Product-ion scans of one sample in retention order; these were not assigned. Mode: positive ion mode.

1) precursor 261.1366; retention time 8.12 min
259.2824 (82), 259.1810 (87), 259.1504 (38), 259.1125 (100), 259.0867 (62), 258.2752 (46), 233.0401 (49), 208.7625 (48), 206.1401 (48), 187.0508 (55)

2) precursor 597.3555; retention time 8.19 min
595.3794 (100), 594.7273 (32), 564.8463 (25), 546.5530 (24), 540.8878 (29), 534.7779 (30), 514.8986 (22), 513.3691 (21), 498.3055 (22), 485.2135 (44), 476.3174 (22), 463.9094 (22), 455.2839 (32), 430.9085 (35), 424.8825 (23), 391.7021 (21), 363.1356 (25), 361.4161 (21), 327.9340 (22), 324.1040 (20), 297.2447 (24), 294.8955 (26), 293.2508 (29), 288.9139 (18), 258.1445 (21), 257.8628 (26), 231.0637 (54), 226.9683 (21), 226.9451 (24), 186.0778 (24), 160.0901 (31), 158.9617 (24)

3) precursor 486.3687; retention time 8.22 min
455.2585 (88), 445.7516 (86), 442.2965 (84), 429.1442 (51), 419.1678 (82), 410.8538 (100), 401.1711 (82), 383.3081 (73), 362.3511 (73), 360.2897 (76), 357.9556 (98), 335.2642 (73), 307.1579 (86), 255.1190 (80), 162.9351 (82), 133.0854 (90)

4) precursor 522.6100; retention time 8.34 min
520.8031 (75), 495.0281 (60), 486.2702 (75), 453.1548 (100), 452.8329 (65), 452.1726 (67), 451.8891 (60), 393.1605 (65), 388.8559 (62), 385.1840 (62), 350.8791 (70), 318.2164 (77), 272.9284 (80), 270.3127 (65), 175.1415 (88)

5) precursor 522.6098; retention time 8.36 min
520.5904 (42), 520.4108 (63), 519.3150 (81), 506.1540 (58), 504.3023 (71), 442.3175 (100), 441.2969 (84), 405.8477 (58), 397.9771 (90), 358.8559 (65), 305.9037 (84), 282.2141 (76), 214.0454 (81), 137.0421 (56), 85.8704 (90)

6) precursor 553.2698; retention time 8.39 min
551.3556 (100), 551.2799 (24), 550.6316 (23), 536.9989 (27), 533.3347 (27), 482.2644 (24), 479.2104 (34), 466.2789 (26), 465.2396 (26), 443.8342 (24), 437.0857 (34), 427.8249 (29), 419.1836 (38), 400.2673 (31), 378.2220 (41), 364.8406 (30), 353.0935 (32), 350.8946 (32), 337.2313 (28), 288.9227 (27), 286.9710 (27), 273.1821 (26), 266.1308 (28), 252.0931 (31), 226.9537 (30), 210.8870 (38), 190.9217 (28), 186.0835 (24), 158.9669 (30)

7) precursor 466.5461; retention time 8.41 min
464.3518 (47), 464.2921 (53), 463.7763 (100), 463.3704 (49), 463.3110 (62), 463.2764 (64), 413.8082 (48), 401.3551 (59), 373.2081 (73), 360.8495 (46), 353.8531 (64), 304.6943 (49), 294.9405 (49), 283.1814 (48), 260.9656 (65), 258.8708 (43), 257.9431 (54), 252.8805 (58), 251.0580 (52), 205.1959 (58), 168.1297 (72), 167.0684 (65), 158.9118 (51), 154.0827 (61)

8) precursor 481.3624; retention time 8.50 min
479.3370 (100), 479.2354 (56), 478.7651 (66), 445.2680 (72), 441.2900 (63), 421.2477 (55), 413.2396 (55), 410.0713 (62), 290.0596 (55), 281.1684 (66), 279.9252 (56), 271.3231 (59), 254.2771 (52), 241.0663 (56), 233.8546 (65), 216.9193 (56), 161.0961 (79)

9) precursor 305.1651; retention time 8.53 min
303.1863 (100), 303.1267 (43), 303.0982 (48), 263.9014 (61), 261.0901 (58), 237.8608 (66), 226.8961 (53), 201.0773 (48), 177.0531 (50), 121.1004 (50)

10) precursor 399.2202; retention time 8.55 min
397.2221 (43), 395.9031 (59), 378.1669 (57), 376.8794 (51), 376.6554 (54), 368.7955 (56), 365.1400 (64), 357.1837 (71), 356.1390 (61), 335.2164 (61), 333.8516 (63), 320.9873 (60), 316.1926 (50), 312.3827 (60), 305.8964 (64), 283.2576 (51), 276.1229 (71), 265.9606 (61), 231.0840 (100), 169.1292 (51), 156.1342 (64), 90.9744 (64)

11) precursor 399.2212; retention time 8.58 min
397.3297 (51), 397.2294 (100), 383.4010 (49), 382.3575 (51), 370.1992 (56), 364.2545 (54), 356.1352 (56), 307.8553 (61), 293.6799 (57), 262.8583 (50), 251.9755 (60), 235.2319 (71), 213.1116 (71), 199.0677 (62), 197.9715 (56), 179.1270 (57), 177.1114 (58), 156.1404 (71), 135.0019 (54), 112.1329 (67), 76.8946 (50)

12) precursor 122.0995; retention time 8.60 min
108.8698 (13), 108.0657 (15), 107.0743 (100), 106.0653 (12), 105.9476 (15), 92.0458 (18), 49.9834 (25)

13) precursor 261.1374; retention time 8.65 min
259.2881 (63), 259.1483 (30), 259.1171 (38), 259.0773 (100), 195.1369 (41), 194.1514 (33), 183.0658 (34), 178.9325 (28), 135.0064 (30), 131.9763 (32)

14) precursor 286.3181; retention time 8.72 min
284.3265 (100), 257.1216 (52), 245.1087 (64), 237.9129 (53), 233.1399 (57), 220.9411 (49), 216.0907 (51), 215.0477 (52), 158.1096 (45), 157.0779 (47), 143.0299 (42), 121.9626 (53)

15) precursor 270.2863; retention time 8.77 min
268.1302 (62), 252.1967 (100), 242.9204 (58), 225.1431 (62), 224.0159 (68), 219.2112 (83), 208.7679 (62), 192.9364 (63), 186.1861 (87), 160.9849 (73), 160.1377 (92), 158.9790 (65), 158.9590 (65), 48.0733 (62)

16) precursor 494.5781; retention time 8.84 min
492.3076 (84), 492.1684 (41), 491.2550 (47), 488.8983 (49), 453.3163 (42), 440.2527 (65), 439.0678 (74), 430.9129 (48), 419.3474 (48), 411.9438 (56), 391.2181 (53), 362.9349 (48), 337.1653 (47), 294.9402 (100), 291.9780 (44), 288.9214 (30), 270.3117 (41), 242.2849 (55), 239.0873 (48), 232.0964 (43), 226.9535 (100), 158.9618 (43), 142.1578 (49)

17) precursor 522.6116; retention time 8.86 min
520.5805 (81), 520.4357 (77), 519.8458 (100), 519.3627 (69), 519.0068 (81), 503.3198 (63), 492.2962 (87), 489.4042 (65), 483.8864 (60), 463.2026 (61), 457.2987 (77), 441.3107 (77), 425.3380 (66), 391.1235 (63), 388.9386 (77), 387.0415 (68), 386.9593 (65), 383.8259 (65), 331.9243 (56), 327.9557 (77), 320.8705 (73), 318.9376 (79), 312.1687 (65), 310.1925 (79), 288.9224 (74), 287.1494 (81), 277.1725 (65), 270.3097 (89), 263.1330 (84), 259.0753 (66), 248.0525 (63), 226.9594 (71), 198.2015 (87), 173.0858 (95), 143.0132 (97), 133.0854 (68)

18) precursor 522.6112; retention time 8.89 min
520.5779 (100), 520.4121 (41), 520.3440 (34), 503.3144 (35), 499.7138 (34), 464.5046 (34), 407.2031 (49), 402.0716 (36), 394.4829 (51), 392.0639 (41), 387.0291 (44), 342.1079 (37), 320.9516 (36), 320.8696 (45), 271.3131 (47), 270.3193 (46), 256.0857 (38), 252.8684 (39), 197.1073 (52), 184.8871 (39), 171.0964 (54), 153.0318 (38)

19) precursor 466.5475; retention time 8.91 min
464.7522 (52), 464.3362 (42), 464.2924 (70), 463.7751 (54), 463.2793 (100), 445.3338 (39), 422.7178 (46), 422.2720 (47), 391.1966 (39), 371.8732 (48), 362.9293 (46), 337.1820 (43), 329.1300 (41), 328.7835 (41), 327.9218 (48), 265.9618 (47), 262.9189 (46), 243.2889 (50), 242.8887 (43), 242.2905 (61), 222.1874 (44), 175.0935 (47)

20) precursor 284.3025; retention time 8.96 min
282.2782 (57), 272.2216 (64), 262.0817 (73), 245.9227 (66), 245.8634 (66), 243.1316 (62), 219.1790 (100), 195.1179 (98), 192.1827 (80), 185.0720 (70), 172.1654 (95), 171.1330 (70), 159.9717 (73), 149.1285 (75), 142.1197 (66), 141.9988 (98), 123.9574 (95), 119.9254 (77)

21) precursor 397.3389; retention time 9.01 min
395.4389 (68), 395.2691 (39), 395.2128 (50), 394.7273 (49), 394.2159 (100), 371.1678 (52), 362.1909 (65), 352.8900 (53), 333.1750 (52), 327.9280 (32), 315.1599 (48), 311.8443 (51), 309.2774 (38), 299.1642 (52), 286.8511 (41), 273.0558 (39), 262.9482 (63), 255.1531 (72), 223.1348 (45), 195.0645 (47), 194.9312 (51), 189.9954 (57), 184.8875 (54), 90.9759 (42)

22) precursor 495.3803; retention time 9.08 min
288.9177 (86), 226.9514 (100), 185.0456 (38)

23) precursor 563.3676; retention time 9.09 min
561.4062 (12), 561.3290 (5), 561.1857 (5), 560.3234 (7), 548.3442 (5), 517.3528 (6), 497.3635 (11), 496.3651 (37), 496.0149 (6), 495.3655 (100), 494.3854 (6), 458.9415 (5), 435.3343 (5), 378.1780 (7), 362.9489 (6), 362.9224 (6), 294.9432 (7), 276.2747 (7), 262.2615 (8), 229.0697 (6), 199.9725 (5), 186.0203 (7), 184.8847 (7), 158.9588 (7)

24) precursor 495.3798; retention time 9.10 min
478.3120 (21), 458.2302 (18), 451.3769 (18), 441.8020 (18), 412.1932 (22), 397.6786 (17), 382.7505 (17), 364.3228 (17), 362.9282 (27), 357.1534 (17), 354.1176 (18), 349.1786 (19), 325.3369 (20), 288.9218 (37), 241.1712 (19), 229.2490 (19), 226.9484 (100), 186.0449 (17), 185.0373 (44), 158.9664 (17)

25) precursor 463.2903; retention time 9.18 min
460.9204 (74), 460.2537 (61), 419.1657 (74), 418.1682 (75), 411.8445 (87), 393.2124 (100), 385.2291 (61), 271.0729 (70), 243.2887 (100), 242.2885 (46), 218.0864 (72), 217.0826 (62), 215.0877 (61), 187.0009 (69), 147.1129 (59), 140.0745 (59), 135.0384 (79), 125.1315 (64)

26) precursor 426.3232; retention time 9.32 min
424.2740 (2), 424.1715 (2), 423.2867 (2), 423.2258 (3), 407.2502 (3), 392.3479 (3), 391.3934 (2), 391.3356 (24), 390.8818 (2), 390.7744 (2), 390.3334 (100), 390.0718 (2), 389.8753 (2), 387.4588 (2), 386.8911 (3), 386.7032 (2), 386.2431 (3), 385.2343 (6), 385.1904 (3), 381.3183 (2), 378.3322 (2), 377.3150 (2), 376.6543 (2), 376.3570 (3), 376.3143 (11), 369.1920 (3), 345.2943 (3), 329.2853 (3), 289.9096 (2), 289.1444 (3), 288.9211 (7), 231.0839 (2), 210.1122 (3), 177.0977 (2), 165.0852 (3), 49.9805 (2)

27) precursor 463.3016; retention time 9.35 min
435.2347 (65), 424.3238 (76), 416.3848 (65), 394.2257 (85), 393.9847 (72), 392.2842 (65), 387.0992 (76), 327.0401 (67), 312.0729 (70), 309.3616 (67), 307.1083 (68), 262.9742 (65), 257.9458 (65), 257.2299 (65), 219.1215 (85), 185.9986 (89), 184.8903 (80), 173.0958 (76), 173.0748 (83), 141.0563 (81), 137.1535 (100), 127.0377 (65), 111.0439 (72)

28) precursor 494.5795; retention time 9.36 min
492.8021 (28), 492.5653 (57), 492.1486 (33), 491.3689 (37), 491.3014 (53), 489.4595 (27), 476.2549 (27), 463.8006 (30), 463.3079 (42), 462.9396 (31), 456.1275 (31), 449.1927 (26), 428.3089 (30), 427.3105 (32), 426.3100 (41), 407.2062 (38), 390.3387 (39), 382.1893 (28), 362.9214 (64), 361.7932 (29), 354.0458 (29), 350.1552 (31), 348.9312 (29), 327.1945 (30), 288.9166 (100), 283.2502 (27), 273.9904 (42), 267.1822 (38), 263.0804 (33), 226.9516 (79), 223.9766 (30), 221.1654 (41), 200.1018 (30), 184.8928 (29), 136.1113 (29), 106.0745 (33)

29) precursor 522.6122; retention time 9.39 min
520.5594 (61), 520.4561 (61), 520.3698 (49), 520.3043 (52), 520.1293 (65), 464.5224 (61), 436.4636 (48), 410.9488 (62), 404.9124 (61), 388.8387 (48), 387.9877 (62), 385.2343 (55), 383.9495 (61), 382.8468 (55), 382.3992 (57), 371.1713 (62), 307.1601 (58), 305.1755 (49), 298.3453 (49), 270.3104 (100), 265.9670 (52), 260.8901 (60), 228.0178 (55), 226.9554 (53), 190.9041 (58), 178.1664 (55), 132.9907 (60)

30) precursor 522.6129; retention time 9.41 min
520.5729 (87), 520.3472 (54), 519.3174 (46), 519.1270 (43), 514.7521 (54), 513.4257 (55), 504.2914 (47), 496.1117 (45), 488.3375 (42), 486.2949 (72), 485.2949 (47), 453.2634 (59), 444.7840 (47), 422.0923 (57), 416.0635 (54), 390.0208 (48), 388.8326 (57), 355.2974 (84), 341.1618 (42), 332.1912 (55), 320.8653 (47), 271.3137 (34), 270.3155 (100), 221.1564 (48), 205.1206 (52), 195.0977 (43), 188.0638 (47), 184.8876 (59)

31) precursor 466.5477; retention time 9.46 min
464.8992 (33), 464.8049 (35), 464.3087 (72), 464.2730 (34), 463.7672 (96), 463.2924 (58), 431.2053 (34), 430.9202 (34), 430.1935 (32), 393.8745 (35), 386.2348 (32), 362.9189 (32), 329.1598 (41), 315.2202 (34), 296.8049 (32), 265.9634 (100), 265.1797 (36), 264.9238 (34), 243.2864 (38), 242.2800 (40), 209.1850 (32), 169.0696 (38), 158.9614 (39)

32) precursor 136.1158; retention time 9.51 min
134.1025 (29), 134.0719 (30), 126.0284 (21), 121.0879 (100), 120.0807 (20), 117.9578 (36), 115.9838 (24), 107.0720 (30), 106.0810 (26)

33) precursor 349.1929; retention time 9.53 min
347.2750 (63), 347.1655 (100), 347.1319 (47), 311.1323 (51), 310.3501 (64), 283.1574 (57), 270.8483 (57), 247.0912 (56), 218.1698 (54), 215.0859 (50), 187.1106 (67), 164.9069 (60), 162.9045 (61), 151.0984 (60), 149.0168 (57), 147.9644 (50), 97.1000 (60)

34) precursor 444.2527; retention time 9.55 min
442.3715 (19), 442.2965 (14), 442.2346 (11), 441.7646 (35), 441.2979 (27), 441.2614 (51), 417.4665 (13), 411.2534 (10), 410.2647 (32), 409.2663 (14), 408.3407 (14), 408.2607 (100), 404.4937 (13), 401.6533 (17), 399.6856 (17), 384.9849 (18), 377.1000 (16), 376.9416 (15), 376.8334 (13), 318.2591 (17), 316.1646 (13), 312.2951 (17), 306.9016 (20), 282.0802 (15), 243.9470 (29), 241.0603 (15), 238.9087 (14), 226.9496 (49), 183.0716 (14), 181.1168 (13), 158.9616 (16)

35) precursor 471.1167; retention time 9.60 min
469.5128 (13), 469.3801 (44), 469.2867 (74), 468.5049 (17), 468.3083 (23), 467.5393 (18), 454.8040 (22), 449.2408 (26), 441.2758 (20), 399.1050 (20), 356.0605 (20), 345.0627 (21), 341.3211 (20), 341.2071 (18), 323.1588 (20), 320.8878 (19), 288.0367 (26), 286.0347 (35), 285.0154 (19), 269.9549 (23), 268.0262 (16), 266.9685 (18), 265.9632 (39), 226.9516 (26), 204.0881 (18), 200.9476 (30), 175.1442 (21), 173.1213 (16), 172.1167 (100), 166.9497 (25), 166.0898 (23), 158.9616 (26), 117.0877 (22), 116.0513 (30), 68.9949 (22)

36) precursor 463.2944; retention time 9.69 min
461.3229 (79), 461.2403 (70), 461.1711 (73), 454.8218 (75), 447.3120 (68), 421.8900 (93), 421.1588 (62), 393.2066 (55), 389.0920 (62), 379.1087 (70), 338.2296 (70), 338.1601 (68), 303.1400 (71), 298.2713 (62), 275.1622 (66), 228.1152 (79), 226.9476 (66), 132.9868 (82), 128.9562 (100)

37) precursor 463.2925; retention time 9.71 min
463.2863 (100), 393.2151 (36), 373.2118 (45), 338.1638 (41), 325.0652 (37), 320.1865 (42), 244.2130 (54), 227.9530 (33), 226.9552 (30), 221.1517 (40)

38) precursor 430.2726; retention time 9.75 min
428.2487 (2), 427.2816 (3), 427.2371 (2), 427.2275 (3), 415.2556 (2), 399.2605 (4), 397.7431 (3), 397.2473 (4), 396.2751 (8), 395.2863 (11), 395.2469 (3), 394.2869 (13), 391.2969 (2), 387.2297 (3), 386.4313 (3), 385.7470 (3), 365.1978 (3), 361.3803 (2), 360.3206 (6), 359.3134 (20), 358.3075 (100), 355.6892 (2), 334.7982 (4), 333.0892 (3), 263.1041 (3), 228.9574 (3), 227.9559 (5), 226.9512 (30), 158.9651 (3), 141.0710 (3), 139.1255 (3)

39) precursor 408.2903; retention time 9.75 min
374.3015 (3), 373.2939 (6), 372.3023 (7), 366.3356 (3), 337.3259 (17), 336.3255 (100), 321.3089 (4), 320.3026 (18), 319.2975 (64), 302.2907 (4), 301.2881 (13), 280.2687 (4), 277.7295 (4), 275.2644 (4), 251.2406 (4), 240.2363 (8), 226.2156 (9), 219.2124 (11), 213.1701 (3), 209.1912 (3), 205.1916 (4), 198.1848 (4), 193.1579 (6), 184.1692 (4), 177.1859 (4), 170.1513 (7), 151.1506 (4), 143.1013 (4), 142.1213 (5), 139.1200 (5), 135.1169 (4), 133.0975 (4), 125.0949 (3), 109.1236 (3), 105.0670 (4), 62.8902 (4)

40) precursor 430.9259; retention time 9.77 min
429.3733 (7), 429.3157 (17), 429.2803 (16), 429.2423 (21), 429.1678 (9), 428.2266 (8), 415.2504 (11), 397.2737 (6), 396.2838 (8), 394.2780 (12), 384.7899 (6), 374.2692 (7), 366.1183 (8), 359.3171 (22), 358.3105 (69), 348.9697 (8), 311.3044 (7), 294.9332 (8), 271.1535 (7), 267.9872 (7), 229.0807 (7), 228.9633 (11), 227.9547 (9), 227.0733 (6), 227.0313 (8), 226.9500 (100), 219.1231 (7), 184.8911 (6), 158.9609 (6), 153.0936 (8), 141.1654 (7), 140.0446 (8), 116.1337 (9)

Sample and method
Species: Cyanobacteria
MS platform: maXis
Preparation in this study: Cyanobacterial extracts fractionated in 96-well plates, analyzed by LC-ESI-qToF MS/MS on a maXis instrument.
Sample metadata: method: LC-ESI-qToF MS/MS, maXis
Project: Cyanobacteria
MassIVE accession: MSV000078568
